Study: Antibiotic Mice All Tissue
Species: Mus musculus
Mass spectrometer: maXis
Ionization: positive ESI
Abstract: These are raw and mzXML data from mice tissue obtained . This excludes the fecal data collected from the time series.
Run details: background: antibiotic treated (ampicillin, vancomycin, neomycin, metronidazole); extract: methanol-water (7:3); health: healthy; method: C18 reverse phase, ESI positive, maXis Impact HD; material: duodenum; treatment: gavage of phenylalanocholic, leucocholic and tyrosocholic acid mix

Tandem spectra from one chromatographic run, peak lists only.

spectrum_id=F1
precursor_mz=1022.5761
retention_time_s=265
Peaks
516.2945[100]
498.2838[87]
1015.5876[44]
480.2757[41]
517.2957[26]
499.2880[22]
1016.5971[20]
462.2621[18]
481.2787[15]
518.2870[13]
1017.5818[12]
482.2754[11]
500.2876[11]
463.2603[8]
1013.5674[6]
519.2990[6]
496.2769[5]
464.2749[4]
501.2902[4]
1018.5856[4]
1014.5773[4]
480.2140[3]
497.2726[3]
1019.5979[3]
1015.4720[2]
519.2578[2]
1016.4863[2]
516.1685[2]
520.3033[2]
1011.5691[2]
515.2930[2]
337.2516[2]
478.2679[2]

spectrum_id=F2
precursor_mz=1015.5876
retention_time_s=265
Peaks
462.2640[100]
480.2747[81]
498.2838[70]
516.2928[35]
463.2686[34]
481.2764[20]
499.2878[17]
464.2714[12]
337.2495[11]
517.2965[10]
482.2784[9]
500.2864[7]
518.2838[4]
1015.5742[3]
209.1299[3]
483.2657[2]
481.2169[2]
213.1575[2]
338.2636[2]
460.2562[2]

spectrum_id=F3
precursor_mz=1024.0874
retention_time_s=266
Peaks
498.2831[100]
516.2936[75]
480.2754[61]
499.2830[45]
1015.5883[40]
462.2590[32]
517.2994[27]
1016.6033[26]
481.2743[23]
337.2462[13]
463.2671[11]
338.2507[10]
1013.5511[9]
1017.6115[7]
500.2878[7]
517.2590[7]
498.1689[6]
518.3038[6]
480.1803[6]
519.3002[6]
483.2812[5]
499.2183[5]
1021.0201[5]
1020.5078[4]
1018.5815[4]
235.1109[4]
496.2678[4]
1007.4930[4]
642.8181[4]
263.1211[4]

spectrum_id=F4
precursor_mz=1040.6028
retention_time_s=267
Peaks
1031.5851[100]
1032.5920[75]
498.2870[61]
516.2925[59]
1033.5908[44]
480.2773[42]
462.2627[29]
533.3234[29]
538.2742[22]
517.3041[19]
1034.5988[14]
464.2713[14]
534.3253[13]
481.2672[11]
499.2890[11]
1031.4874[11]
501.2933[9]
518.2977[8]
1036.5947[8]
1035.5936[7]
463.2684[7]
465.2708[6]
1034.5321[5]
482.2924[5]
1031.3926[5]
539.2834[4]
520.2755[4]
1037.5731[4]
146.1174[4]
500.2746[4]
1013.5748[4]
1032.4651[4]
337.2502[3]
483.2886[3]
525.3142[3]
1031.3558[3]

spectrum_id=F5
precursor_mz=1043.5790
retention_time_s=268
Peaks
1031.5818[100]
516.2964[93]
1032.5890[83]
480.2736[79]
498.2827[69]
462.2612[48]
538.2781[40]
533.3224[39]
517.3036[33]
1033.6022[30]
499.2923[22]
463.2682[18]
500.2930[15]
539.2753[14]
481.2820[13]
1034.5972[12]
1036.5953[11]
534.3173[10]
518.2857[10]
499.2210[8]
547.2852[8]
1035.5944[7]
1031.4750[7]
501.2942[7]
208.0689[6]
1034.0625[6]
337.2635[6]
1015.5327[6]
464.2768[5]
782.4839[5]
175.1228[5]
482.2803[5]
995.5724[4]
540.2813[4]
181.1039[4]
460.5547[4]

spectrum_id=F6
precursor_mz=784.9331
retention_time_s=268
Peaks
538.2783[100]
462.2640[82]
480.2767[49]
539.2840[39]
498.2863[36]
463.2693[27]
516.2949[23]
499.2901[15]
500.2997[13]
540.2706[13]
337.2507[8]
517.3020[7]
521.2784[7]
338.2638[7]
413.2675[7]
481.2791[6]
520.2661[6]
464.2654[5]
482.2774[5]
539.2201[5]
498.2289[5]
267.1488[4]
520.2097[4]
497.3100[3]
538.1500[3]
518.2963[3]
126.0209[3]
440.2776[3]
198.1345[3]
329.1956[3]
314.1483[3]
516.1669[3]
242.1470[3]
213.1613[3]
533.3406[3]
167.0626[3]

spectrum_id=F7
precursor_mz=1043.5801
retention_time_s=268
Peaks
1031.5830[100]
1032.5856[63]
516.2942[52]
498.2862[38]
1033.5917[34]
480.2793[25]
538.2767[20]
462.2603[18]
533.3201[16]
517.3002[14]
1034.6002[10]
499.2862[10]
463.2705[10]
534.3273[8]
500.2776[7]
481.2804[7]
480.2320[6]
1032.4779[6]
1035.5945[5]
534.2960[5]
518.3010[5]
482.2914[4]
536.3096[4]
535.3190[4]
465.2741[3]
524.2372[3]
575.2917[3]
906.4574[3]
519.2980[3]
1029.5973[3]
1043.5906[3]
539.2858[3]
547.2797[3]

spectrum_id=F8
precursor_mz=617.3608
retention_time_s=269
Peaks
242.1475[100]
214.1531[97]
263.1389[96]
355.2339[53]
462.2667[43]
196.1420[42]
183.1495[29]
197.1237[25]
393.9723[25]
245.1263[23]
159.0890[22]
225.1302[21]
337.2415[21]
217.1332[21]
120.0780[19]
211.1378[18]
227.1735[17]
540.0082[17]
146.1126[17]
376.2190[16]
215.1425[16]
145.0175[15]
147.1137[15]
125.0916[14]
305.2067[14]
453.2412[14]
319.2443[13]
233.1522[13]
338.2272[13]
228.1373[13]
323.1470[13]
224.1329[13]
264.1338[13]
455.3193[13]
478.9911[13]
243.1564[12]

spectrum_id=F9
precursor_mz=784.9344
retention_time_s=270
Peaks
538.2779[100]
462.2685[65]
480.2755[53]
498.2840[42]
539.2820[30]
463.2635[23]
516.2949[20]
499.2944[18]
481.2832[12]
464.2684[9]
337.2543[8]
413.2669[8]
126.0215[7]
540.2943[6]
521.2702[6]
500.2772[6]
520.2736[6]
502.2621[6]
482.2862[5]
518.2938[5]
480.2077[4]
229.1537[4]
338.2505[3]
455.2791[3]
264.1386[3]
517.3184[3]
215.1319[3]
783.4128[2]
227.1371[2]
286.1530[2]
414.2725[2]
309.2554[2]
410.1504[2]
497.2754[2]
538.1710[2]

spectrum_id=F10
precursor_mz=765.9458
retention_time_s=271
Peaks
462.2662[100]
480.2758[82]
498.2864[53]
463.2762[44]
464.2763[36]
516.2938[32]
481.2829[25]
499.2922[23]
337.2533[21]
480.2289[17]
518.2945[12]
517.3079[10]
338.2584[10]
443.2843[8]
226.1337[7]
538.3024[7]
496.2718[7]
263.1360[7]
482.2679[7]
483.2765[6]
500.3004[6]
319.1805[6]
493.2642[6]
314.1992[5]
403.2214[5]
233.1968[5]
484.2710[5]
185.1319[5]
200.1332[5]
406.1923[5]
317.0814[5]
458.2612[5]
465.2650[5]

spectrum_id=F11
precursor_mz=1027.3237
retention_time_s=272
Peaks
498.2865[100]
516.2983[100]
480.2760[55]
462.2660[38]
499.2914[13]
517.2976[12]
481.2802[9]
1013.5811[9]
463.2649[4]
1014.5818[2]
500.2901[2]

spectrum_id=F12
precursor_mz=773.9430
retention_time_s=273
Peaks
462.2598[100]
498.2798[69]
480.2700[69]
516.2877[37]
463.2620[33]
481.2726[21]
499.2846[20]
337.2484[11]
517.2930[10]
464.2634[8]
482.2677[6]
500.2827[6]
518.2897[3]
338.2492[3]
480.1160[2]
498.0719[2]
516.1690[2]

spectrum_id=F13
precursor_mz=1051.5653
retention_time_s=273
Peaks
516.2969[100]
1031.5961[96]
498.2868[64]
1032.6074[57]
533.3234[47]
462.2615[34]
480.2765[32]
538.2828[28]
1033.5857[22]
499.2913[22]
517.3002[21]
534.3245[12]
481.2766[12]
463.2793[11]
482.2745[9]
1013.5884[8]
1035.5907[8]
539.2981[8]
481.2417[7]
518.2949[7]
1034.5177[7]
500.2969[6]
337.2590[6]
464.2770[5]
535.3298[5]
805.9247[5]
1032.4135[5]
434.4808[4]
1037.7292[4]
500.2623[4]
537.3304[4]
828.4175[4]
537.2723[4]
1034.6189[4]
314.0435[4]

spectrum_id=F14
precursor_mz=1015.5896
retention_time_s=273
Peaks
462.2675[100]
480.2735[92]
498.2880[75]
463.2707[50]
481.2824[32]
516.2916[24]
499.2893[22]
517.3008[16]
337.2484[15]
498.2282[10]
464.2526[9]
500.2801[9]
482.2784[6]
538.2891[6]
227.1509[6]
247.1133[6]
745.4183[6]
755.4254[5]
978.4492[5]
353.1502[5]
1012.5627[5]
133.0626[5]
484.2672[5]
502.2799[5]
672.3496[5]
403.2131[4]
537.2498[4]
862.5273[4]
381.2031[4]
601.2523[4]
481.2159[4]
360.2310[4]
416.2608[4]
463.2019[4]
465.2505[4]
468.2501[4]

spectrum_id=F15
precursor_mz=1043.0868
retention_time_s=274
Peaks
1031.5918[100]
1032.6047[63]
516.3048[50]
498.2873[34]
480.2849[29]
462.2703[25]
1033.5933[20]
533.3278[20]
517.3087[19]
538.2911[14]
538.2479[13]
499.2913[10]
534.3335[9]
1034.6056[8]
481.2880[8]
500.2865[7]
463.2709[5]
539.2545[5]
539.2971[5]
1014.5893[5]
464.2950[5]
482.2259[5]
518.3102[4]
533.2731[4]
1032.4388[4]
523.2623[4]
540.2667[4]
482.2975[4]
1015.5546[4]
229.1569[4]
351.2060[3]
1013.5699[3]
1016.6257[3]
1034.6754[3]
387.2575[3]
535.3324[3]

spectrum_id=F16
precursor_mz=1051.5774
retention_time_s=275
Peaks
1031.5867[100]
516.2972[86]
1032.5944[73]
498.2871[63]
480.2806[40]
533.3242[37]
462.2645[34]
463.2723[31]
538.2792[30]
481.2757[22]
1033.5825[20]
517.2914[19]
499.2899[19]
1031.5066[15]
539.2812[14]
337.2591[13]
534.3357[12]
540.2763[9]
518.2958[9]
535.3220[8]
482.2833[8]
500.3073[8]
519.2852[7]
535.2294[7]
1034.5852[7]
516.2000[7]
462.1989[6]
1032.4894[6]
187.1056[5]
517.2184[4]
1051.5870[4]
329.1203[4]
837.5178[4]
1035.5962[4]
328.1378[4]
338.2528[4]

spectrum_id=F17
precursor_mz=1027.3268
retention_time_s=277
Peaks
498.2911[100]
516.3024[92]
480.2809[60]
462.2702[48]
499.2979[15]
517.3045[11]
481.2857[9]
1013.5873[8]
463.2736[6]

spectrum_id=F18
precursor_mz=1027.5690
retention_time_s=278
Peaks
498.2962[100]
516.3074[99]
480.2851[66]
462.2734[49]
499.2979[20]
517.3070[18]
481.2862[10]
463.2756[7]
1013.6025[6]
337.2726[5]
500.2878[4]
1014.5975[4]
464.2824[4]
538.2906[3]
482.2656[2]
518.3067[2]
229.1543[2]
462.1643[2]
499.2234[2]
1011.6033[2]

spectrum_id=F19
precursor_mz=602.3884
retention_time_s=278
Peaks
263.1389[100]
227.1740[43]
199.1799[33]
264.1337[14]
376.2336[9]
229.1516[7]
120.0851[6]
185.1689[6]
200.1825[6]
226.1178[5]
211.1440[5]
217.1407[4]
130.0647[4]
215.1363[4]
233.1684[4]
263.0742[4]
223.1544[4]
86.0961[4]
110.0637[4]
319.2435[4]
461.2499[4]
201.1152[3]
129.1075[3]
261.1588[3]
105.0655[3]
300.1742[3]
337.2577[3]
229.0970[3]
149.0790[3]
202.1224[3]
112.0732[3]
136.0777[3]
185.0894[3]
271.1495[3]
355.1896[3]
121.0894[3]

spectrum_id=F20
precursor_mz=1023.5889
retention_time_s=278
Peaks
462.2689[100]
480.2794[74]
516.3002[54]
498.2866[42]
463.2704[28]
517.3008[19]
1013.5465[18]
1013.5831[16]
481.2791[15]
538.2817[14]
499.2802[12]
464.2687[11]
533.3188[10]
539.2901[10]
230.1223[9]
337.2555[9]
1014.5878[9]
505.3469[8]
500.2795[7]
385.1252[7]
833.4088[7]
1015.6257[7]
518.3004[6]
498.2345[6]
524.3132[6]
554.2458[6]
295.2333[6]
1016.6096[6]
464.2333[6]
203.1052[6]
272.2053[6]
813.4238[6]
1017.0832[5]
169.0731[5]
502.2303[5]
1015.5474[5]

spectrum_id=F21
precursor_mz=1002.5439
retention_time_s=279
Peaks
462.2682[100]
480.2782[67]
499.2906[52]
516.2966[49]
498.2826[48]
463.2715[40]
481.2720[36]
229.1524[29]
538.2819[25]
533.3290[21]
539.2897[17]
1002.5566[17]
337.2525[16]
464.2760[15]
517.3044[15]
500.2852[14]
482.2845[14]
358.2187[11]
538.2272[10]
289.1318[9]
433.2382[8]
187.1092[7]
520.2751[7]
319.2346[7]
999.3757[7]
518.2967[7]
790.3502[7]
496.7795[6]
431.2680[6]
473.2463[6]
169.1280[6]
852.5199[6]
773.3334[6]
369.1187[6]
247.1051[5]
377.2405[5]

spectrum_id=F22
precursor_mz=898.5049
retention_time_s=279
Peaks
462.2657[100]
480.2772[30]
463.2659[24]
498.2912[12]
464.2661[11]
337.2549[11]
533.3302[10]
516.3002[10]
499.2863[9]
538.2837[9]
319.2479[7]
263.1472[6]
536.2635[6]
521.2817[6]
879.3695[5]
640.3167[5]
229.1542[5]
574.2818[5]
534.3281[5]
342.2430[5]
480.2094[5]
187.1010[5]
434.2483[5]
481.2682[5]
517.3074[5]
413.2644[5]
319.2323[5]
93.0695[5]
539.2849[5]
504.2801[4]
505.2899[4]
180.1002[4]
229.1204[4]
430.2766[4]
773.3522[4]
480.1616[4]

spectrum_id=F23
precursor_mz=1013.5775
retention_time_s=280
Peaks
498.2866[100]
462.2674[84]
516.2986[84]
480.2752[75]
1013.5812[52]
499.2965[33]
463.2690[30]
481.2806[28]
538.2769[27]
533.3294[20]
517.2953[18]
500.3133[12]
480.2273[12]
518.2895[10]
498.2242[10]
284.1665[9]
533.2820[8]
1006.4164[8]
290.1859[8]
830.3331[7]
1011.5314[7]
482.2770[7]
464.2705[6]
488.2933[6]
1000.1882[6]
519.2850[6]
920.4171[6]
131.0534[6]
175.1199[6]
499.2445[6]
521.2806[5]
709.3932[5]
417.2294[5]
177.0512[5]
646.7804[5]
478.2584[5]

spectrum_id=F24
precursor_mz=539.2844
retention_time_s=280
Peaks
148.0033[100]
484.2501[27]
502.2586[26]
395.2588[23]
413.2689[23]
485.2510[14]
120.0767[13]
414.2669[11]
359.2300[11]
173.1240[10]
110.0740[10]
173.0941[10]
145.1004[9]
129.1003[8]
149.9994[8]
229.1573[7]
155.0729[7]
256.1222[7]
337.2514[7]
377.2536[7]
136.0772[7]
183.1484[7]
233.1729[7]
465.2455[7]
215.0992[6]
244.0908[6]
249.1453[6]
161.0955[6]
378.2469[6]
159.0902[6]
396.2649[6]
229.1103[5]
361.2313[5]
155.0911[5]
261.1454[5]
228.1180[5]

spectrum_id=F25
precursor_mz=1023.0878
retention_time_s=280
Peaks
462.2684[100]
480.2788[64]
498.2894[57]
337.2525[31]
516.2971[29]
463.2726[27]
481.2902[27]
520.2717[16]
464.2720[14]
480.2133[14]
538.3008[13]
539.2742[11]
338.2599[10]
472.2290[10]
1013.5967[9]
86.0928[9]
554.2445[8]
499.2995[8]
560.2667[7]
769.4175[7]
502.2827[7]
204.0842[7]
320.2487[7]
359.1994[7]
1015.5985[7]
273.1570[7]
273.1309[6]
277.1641[6]
313.1519[6]
1020.5079[6]
321.0930[6]
995.5786[6]
682.3958[6]
489.2227[6]
521.2662[5]
467.2314[5]

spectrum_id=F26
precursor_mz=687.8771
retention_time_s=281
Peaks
263.1408[100]
462.2699[29]
264.1424[17]
214.1191[14]
229.1539[10]
228.1384[10]
200.1428[9]
120.0833[8]
247.1111[8]
229.1165[8]
242.1391[7]
458.2950[7]
102.0591[6]
240.1289[6]
260.1077[6]
227.1757[5]
480.2863[5]
201.1211[5]
165.0948[5]
337.2615[5]
417.1695[5]
86.0985[5]
215.1445[5]
243.0806[5]
505.2705[5]
208.1195[4]
413.2419[4]
440.2455[4]
245.1847[4]
415.1872[4]
300.1478[4]
254.1916[4]
279.1703[4]
327.2057[4]
426.2536[4]
442.2420[4]

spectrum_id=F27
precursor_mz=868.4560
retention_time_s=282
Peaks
462.2683[100]
316.1827[34]
337.2541[34]
463.2723[34]
480.2789[29]
498.2831[29]
535.2879[21]
520.2730[20]
481.2797[20]
536.3009[20]
553.3020[19]
622.0291[18]
464.2741[16]
215.1419[14]
499.2939[14]
136.0760[14]
554.3107[14]
539.2912[13]
454.2281[13]
187.1110[12]
482.2871[12]
243.0752[11]
437.2295[11]
120.0623[10]
516.2980[10]
263.1480[10]
244.1057[10]
480.2263[9]
538.2756[9]
355.2693[9]
201.1224[8]
406.2271[8]
623.3815[8]
244.1338[8]
338.2574[8]
435.1903[8]

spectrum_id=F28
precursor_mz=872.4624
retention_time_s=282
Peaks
316.1881[100]
462.2720[31]
463.2695[26]
317.1913[16]
480.2895[14]
481.2844[11]
464.2581[8]
498.2923[6]
229.1555[6]
446.2616[6]
538.2914[5]
147.0792[5]
516.3037[5]
870.4014[5]
870.4808[4]
482.2876[4]
520.2623[4]
201.1214[4]
218.1138[4]
387.1844[4]
337.2634[3]
298.1742[3]
211.1358[3]
337.2386[3]
471.8877[3]
385.2539[3]
318.1827[3]
522.3030[3]
735.8625[3]
462.1589[3]
807.3841[3]
228.1687[3]
450.2374[3]
819.4283[3]
494.2503[3]
373.1919[3]

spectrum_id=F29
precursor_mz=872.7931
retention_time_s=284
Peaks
316.1880[100]
462.2706[25]
463.2636[18]
480.2835[16]
317.1880[15]
185.0925[10]
120.0790[7]
229.1552[7]
498.2845[7]
464.2665[7]
86.0971[6]
481.2806[6]
807.3944[6]
520.2719[6]
512.2795[5]
538.2830[5]
263.1365[4]
233.1532[4]
244.1277[4]
185.0740[4]
337.2519[4]
518.3081[3]
157.0651[3]
159.0812[3]
872.8004[3]
482.2770[3]
147.0755[3]
427.2247[3]
187.1407[3]
219.1332[3]
175.0858[3]
596.3549[3]
870.4003[3]
338.2567[3]
126.0221[3]
445.2119[3]

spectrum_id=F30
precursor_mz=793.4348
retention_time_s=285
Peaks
326.2457[100]
227.1768[76]
425.3127[63]
588.3740[45]
228.1796[40]
199.1805[36]
462.2661[33]
489.3085[27]
480.2733[24]
199.1441[18]
475.2899[17]
327.2354[17]
397.3189[17]
426.3240[16]
86.0952[15]
793.4450[15]
498.2827[15]
589.3698[15]
318.1785[14]
714.3555[14]
515.3158[12]
229.1500[12]
263.0997[11]
499.7462[11]
147.0796[11]
263.1354[10]
415.1989[10]
490.2977[10]
362.1961[10]
447.3012[10]
520.2755[10]
485.2551[10]
173.1329[10]
489.2696[10]
482.3124[9]
538.2888[9]
